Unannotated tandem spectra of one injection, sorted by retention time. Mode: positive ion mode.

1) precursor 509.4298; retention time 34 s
479.5205  3
478.3673  29
357.2229  5
356.2824  100
154.0924  31

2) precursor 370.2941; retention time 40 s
352.2601  4
339.1088  12
243.1686  5
219.2091  2
217.1367  8
199.1518  24
154.0616  37
147.1285  3
135.0685  2
122.9946  100
98.1285  9
94.9485  2
81.0953  12
79.0827  2

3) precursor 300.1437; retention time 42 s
283.2174  80
282.1124  100
265.0997  21
242.2771  35
240.9191  41
237.1182  20
214.9229  16
200.0172  56
199.1667  47
144.8682  32
73.9042  10

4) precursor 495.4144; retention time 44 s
479.4657  2
478.2626  12
477.1950  5
465.2078  5
464.4294  36
450.9098  4
439.1911  4
437.1037  9
429.3115  2
413.0539  3
410.7807  7
409.9474  3
407.3412  2
357.2433  7
356.2055  100
343.2699  5
342.2636  77
155.0534  4
154.0525  28
140.0204  82
123.0464  6

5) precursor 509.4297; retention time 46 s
478.2603  30
357.0090  2
356.1902  100
154.0306  29
123.0700  3

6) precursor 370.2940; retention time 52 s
353.1945  3
339.3568  12
243.1191  2
217.0610  9
199.0357  26
154.0884  39
149.0556  3
139.1419  2
122.9852  100
98.1180  13
81.0787  6

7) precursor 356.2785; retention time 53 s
339.0284  4
325.2381  5
320.2965  3
317.9722  2
311.3779  4
298.2875  3
297.1599  9
293.3091  3
240.9456  5
231.1557  3
216.9994  2
199.1797  6
195.2108  2
185.1903  12
181.0630  2
172.1678  2
154.1781  42
140.0954  82
128.9482  5
123.1371  100
81.0837  8

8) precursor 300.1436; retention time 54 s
282.9327  100
258.9664  14
249.0431  12
246.1862  6
245.1128  22
243.2904  12
242.1792  26
241.2118  12
240.0963  11
106.0869  5
102.1191  11
96.8691  4

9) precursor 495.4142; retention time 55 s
478.3779  2
477.3700  9
465.4724  12
464.3268  24
452.9436  2
451.9616  3
449.0351  4
439.2785  3
437.1691  4
436.5150  3
435.2712  5
432.9997  2
414.4254  2
410.9808  7
379.0384  2
375.2177  2
356.9291  4
356.2324  93
342.2370  70
154.0569  34
140.0175  100
123.1170  4

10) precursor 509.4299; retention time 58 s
478.2816  27
356.1738  100
154.0335  28
123.0763  3

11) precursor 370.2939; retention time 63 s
339.1853  9
273.2315  2
217.1493  9
199.1440  29
174.9710  2
154.0656  37
149.1389  4
147.0763  3
135.0338  4
123.0086  100
98.0601  11
95.1122  5
81.0869  11

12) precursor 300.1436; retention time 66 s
283.1702  100
282.1000  35
272.2161  10
270.0291  19
258.1032  18
241.0001  27
215.1905  19
214.0086  9
200.1519  13
199.0691  58
190.1819  23
179.9963  13
85.0923  25

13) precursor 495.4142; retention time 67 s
478.2607  9
477.2816  11
469.1609  3
465.4666  3
464.3621  34
453.2144  6
451.8935  2
450.8080  4
440.3046  3
439.2909  14
438.1017  5
435.0185  2
426.8574  2
413.0867  8
410.8810  3
410.0203  4
396.1159  3
392.9374  2
357.4256  5
356.3216  100
353.0594  5
343.3408  9
342.3489  60
165.0297  3
154.1432  19
140.0999  62
123.1473  8

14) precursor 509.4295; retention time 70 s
491.3059  3
478.3140  30
356.2294  100
154.0707  29
123.0422  3

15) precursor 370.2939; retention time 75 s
339.2483  8
257.0947  3
217.0352  11
215.2175  2
199.0446  31
154.0122  42
122.9967  100
121.0321  3
98.0601  14
95.0648  5
81.0720  9

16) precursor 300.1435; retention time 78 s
283.9897  14
283.1152  100
282.1304  71
272.2628  42
243.0266  38
241.9879  7
240.1643  14
214.9949  68
214.1009  21
186.0378  15
182.1998  19
176.1641  32
169.0065  9
150.0200  11
140.8983  18
124.9034  22
81.9746  10

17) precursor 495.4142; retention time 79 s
477.3981  10
466.1718  2
464.3527  40
459.8747  3
451.8364  5
451.0024  3
439.3022  11
438.2774  3
437.1736  8
436.5031  5
435.0073  5
383.1702  2
357.3943  10
356.3360  100
353.0705  6
342.3331  57
327.2414  2
297.0272  5
155.8723  3
154.0777  22
140.1550  91
123.1293  5

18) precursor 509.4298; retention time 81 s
491.2839  2
478.3001  31
356.2148  100
154.0402  28
123.0908  2

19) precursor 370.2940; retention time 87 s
352.0389  3
339.1313  5
284.9104  3
259.1580  2
217.0802  11
216.2278  3
199.0453  22
189.1247  2
154.0400  51
135.0887  3
122.9872  100
98.0410  13
81.0691  10

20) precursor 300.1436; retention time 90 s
283.2003  77
259.1284  14
242.2551  100
241.2185  28
226.1578  20
219.0208  20
215.8938  15
164.9482  33
144.8823  35
106.0284  10

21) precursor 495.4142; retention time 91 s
478.2116  6
477.2273  4
465.5422  4
464.4728  30
451.7802  3
439.2148  4
436.8162  3
434.8691  4
431.0977  2
412.8241  10
410.9847  3
379.2003  3
377.1207  6
365.2577  4
356.3067  66
343.3520  4
154.1562  13
140.8884  2
140.0824  100

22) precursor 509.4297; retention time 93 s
509.4283  100
479.3675  1
478.3816  18
357.3035  1
356.3015  69
154.1001  22
123.0988  2

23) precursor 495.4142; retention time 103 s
495.4130  100
478.2834  2
477.3047  4
465.4120  5
464.3456  17
451.7835  2
439.2354  3
437.0341  3
435.9726  1
435.0805  2
424.3300  2
413.1630  2
410.8208  5
378.8517  1
368.2905  2
357.3232  3
356.2616  43
343.1598  1
342.2047  37
323.3125  2
215.2124  2
154.1864  10
140.9226  3
140.0251  48
123.0966  1

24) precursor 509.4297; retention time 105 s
478.3191  29
357.1887  3
356.2135  100
154.0408  26
123.0465  3

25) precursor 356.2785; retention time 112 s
339.8847  2
339.0981  8
338.1382  14
325.1814  13
319.9787  4
314.0283  6
311.2464  6
298.9226  9
298.0469  4
296.8219  5
296.0191  7
292.8766  2
288.2620  2
275.7947  3
269.1941  3
250.1017  6
230.1757  3
199.1209  14
185.0784  5
154.1841  20
139.9911  100
123.1060  83
121.1624  9
98.1136  7
84.0740  3
81.0406  15

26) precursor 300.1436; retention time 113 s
287.8103  29
283.3399  74
282.0941  34
270.1939  13
258.2076  51
256.7913  24
226.0168  51
225.2308  44
218.0307  49
212.0244  13
200.2395  100
199.0894  52
164.8642  14
123.0133  27
114.0951  53

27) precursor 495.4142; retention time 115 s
478.1427  5
477.1644  8
476.1281  3
467.7742  2
465.3423  5
464.4317  30
454.7506  5
451.0141  3
439.2948  12
437.6771  3
436.8467  6
434.9779  9
420.0850  2
413.9819  3
410.9282  5
409.9659  4
408.2856  3
394.7912  3
379.0886  7
370.1342  2
357.3502  8
356.3009  100
343.3133  3
342.2277  78
324.2219  2
154.0586  26
140.1205  94
124.0848  3

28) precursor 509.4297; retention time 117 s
509.4267  100
478.4686  21
357.2886  2
356.3000  67
154.0837  20
123.1369  3

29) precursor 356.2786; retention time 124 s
339.1104  7
338.2651  5
325.1897  10
311.6883  2
298.9610  2
297.0117  3
267.9309  2
216.9938  8
206.9643  3
203.0400  9
199.2020  5
185.2068  3
180.9985  4
154.0365  15
140.1051  56
122.9994  100
81.1102  4

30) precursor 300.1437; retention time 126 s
283.2880  98
274.2610  7
258.2411  22
256.2872  10
243.1553  26
241.1389  14
223.9547  17
216.1594  16
210.0493  100
206.1176  12
199.1725  11
193.0974  23
185.1524  10
158.9505  11
157.0989  9
156.1806  8
154.0356  8
107.0552  9
88.0483  16
71.9494  11

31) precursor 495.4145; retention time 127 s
487.1293  3
486.2745  2
478.1259  6
477.1263  11
464.3696  29
451.3517  2
440.1611  4
439.2297  17
436.9082  12
435.1144  2
412.9285  8
410.7996  2
409.8749  2
406.3537  3
398.0557  5
396.4691  4
378.7979  3
366.8214  4
356.1957  100
344.9047  4
343.2564  3
342.2686  75
338.3005  2
154.1128  14
141.0455  2
139.9930  97

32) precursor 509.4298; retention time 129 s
500.7203  4
478.3261  30
356.2105  100
154.0119  27
123.0318  3

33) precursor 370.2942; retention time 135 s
339.2443  10
199.1088  23
154.0824  36
123.1285  100
79.0655  4

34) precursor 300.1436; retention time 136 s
285.1208  3
283.1319  100
282.1353  36
269.1121  2
268.0555  6
265.0672  7
260.1818  3
258.0456  4
257.3087  4
255.9564  4
255.1074  7
254.1947  3
253.1500  3
242.2114  5
240.1215  6
225.1543  5
202.0354  3
200.0631  6
188.0145  2
141.0423  4
129.9413  2
121.0654  2
118.0764  2

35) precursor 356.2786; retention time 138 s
347.6971  16
347.0406  16
340.2629  5
339.2209  14
338.1775  19
325.0974  10
323.9323  9
298.9342  3
298.2324  4
265.1074  8
234.9670  3
232.1329  5
230.1906  5
203.0795  16
199.1517  14
185.1082  4
184.1074  5
177.0757  12
154.1777  24
139.9671  86
123.0144  100
121.0955  5
109.9941  4
104.1412  4
98.0783  6
95.0744  5
84.0848  3
81.0691  8

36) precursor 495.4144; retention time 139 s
487.3708  14
486.7511  87
478.8259  8
477.9506  98
477.1114  39
467.1263  9
464.3373  66
463.1191  47
453.2609  6
452.2911  5
450.9309  17
449.3182  7
439.3366  10
437.0660  15
432.4367  11
396.1136  16
390.9387  5
380.1234  5
368.9302  8
358.9517  5
357.1899  11
356.2292  100
343.2100  10
342.2687  68
301.2232  10
154.1335  38
140.0052  100
123.0928  7

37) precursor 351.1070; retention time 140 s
333.0743  100
319.2194  9
315.0743  20
309.1019  25
308.1592  5
296.2010  6
293.1315  51
278.1787  7
274.2644  12
269.0779  8
234.0763  15
219.0321  38
218.1608  67
187.0010  6
171.9785  52
171.0638  79
163.1264  7
159.1641  6
156.9987  7
145.1313  11
144.0686  11
126.9896  8
115.0601  11
89.1004  4
88.0598  6

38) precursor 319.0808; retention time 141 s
302.1014  87
301.1184  10
290.0591  4
284.0905  37
274.1050  12
256.0961  100
188.0705  28
166.0512  6
136.0752  6
134.8723  5
103.8481  4

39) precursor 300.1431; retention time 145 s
283.1709  100
282.3493  12
254.2252  4
241.1529  3
239.2204  2

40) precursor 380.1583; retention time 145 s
293.0547  15
284.9029  3
262.2914  4
243.0179  24
215.0675  100
197.0569  63
196.0245  3
180.1343  3
176.0528  3
136.0722  4
119.0696  6
111.1097  4
97.0043  8
92.0550  4

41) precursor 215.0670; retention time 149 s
197.0709  4
185.1052  2
183.0569  2
165.0159  10
136.9967  3
119.0127  100
100.9884  23
96.9874  11
83.0501  21
71.0735  8

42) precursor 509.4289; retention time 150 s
478.3681  31
356.2991  100
154.0941  31
123.0316  3

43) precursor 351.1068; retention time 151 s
291.3625  15
284.9527  17
223.0763  19
192.0899  17
172.1231  39
171.1198  100
143.0896  19
99.9894  16

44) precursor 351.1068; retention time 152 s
319.1667  16
312.9965  5
297.2115  4
293.0841  28
292.2301  6
291.2943  19
269.1462  12
237.1175  7
228.0243  11
219.0901  48
218.0922  55
217.1190  5
211.1544  25
210.1463  6
180.1828  5
172.1567  20
171.0691  100
160.1181  12
126.9384  6
115.9933  3
87.9930  6

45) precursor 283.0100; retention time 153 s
265.1504  12
239.1197  14
221.2175  9
195.0942  18
177.0454  83
133.0014  100
89.0240  60

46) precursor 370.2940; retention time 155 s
353.2498  6
352.0789  3
339.2102  11
338.0531  2
288.2236  2
283.1016  19
254.0862  13
244.2162  4
217.0692  10
199.0616  25
172.0978  3
162.2053  2
161.1743  5
154.0557  38
147.1070  2
122.9953  100
121.0578  2
98.0629  10
95.0925  2
81.0553  12

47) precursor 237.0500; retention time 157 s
220.1648  2
219.1970  48
207.1776  6
205.0904  94
201.0965  3
181.2043  9
180.1213  3
179.1937  10
177.1196  11
175.2270  6
171.1153  7
163.1190  13
159.1160  9
151.1453  9
140.1592  4
138.1740  6
131.0410  4
122.1298  13
120.9975  5
119.0001  26
117.1240  3
105.1076  4
104.0688  100
103.0823  13
88.0380  3

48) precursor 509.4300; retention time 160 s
479.3956  3
478.3937  29
477.1954  4
427.0040  4
357.1675  8
356.1998  100
154.0456  35
122.9609  3

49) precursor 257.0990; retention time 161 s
240.1546  29
239.2970  38
238.2461  41
227.0827  9
225.1406  46
221.2093  21
200.1737  8
197.0124  16
196.2191  30
175.0116  17
164.1039  8
161.0671  8
158.9955  100
145.1431  9
143.0493  19
142.0731  20
140.0732  18
139.1501  8
138.1450  12
134.9109  15
130.9958  10
128.1675  8
125.1514  27
124.1412  12
123.1234  19
117.1379  22
95.1193  9
88.1145  13

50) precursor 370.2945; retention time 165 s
353.2037  11
352.2242  3
339.2815  8
338.1343  3
311.1235  3
298.9023  2
288.3105  3
286.2377  3
283.1188  7
260.2849  3
259.2869  3
258.2131  3
243.1202  4
233.1772  2
230.2648  3
229.2336  3
216.9513  9
199.0697  23
161.1544  2
154.0612  33
149.0581  3
148.0223  3
147.0326  3
135.1020  4
122.9893  100
98.0947  8
95.0669  4
81.0998  11

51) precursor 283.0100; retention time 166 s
266.1570  9
265.1210  26
255.1916  4
251.2502  3
241.1228  5
239.1241  10
223.1881  4
221.1420  7
212.8809  3
209.2671  2
207.1225  2
201.0801  3
195.1003  16
177.0609  89
132.9750  100

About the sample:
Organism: Homo sapiens
Instrument: LTQ Velos ETD
Method: LC-MS/MS lipidomics, positive mode
Material: blood plasma
Clinical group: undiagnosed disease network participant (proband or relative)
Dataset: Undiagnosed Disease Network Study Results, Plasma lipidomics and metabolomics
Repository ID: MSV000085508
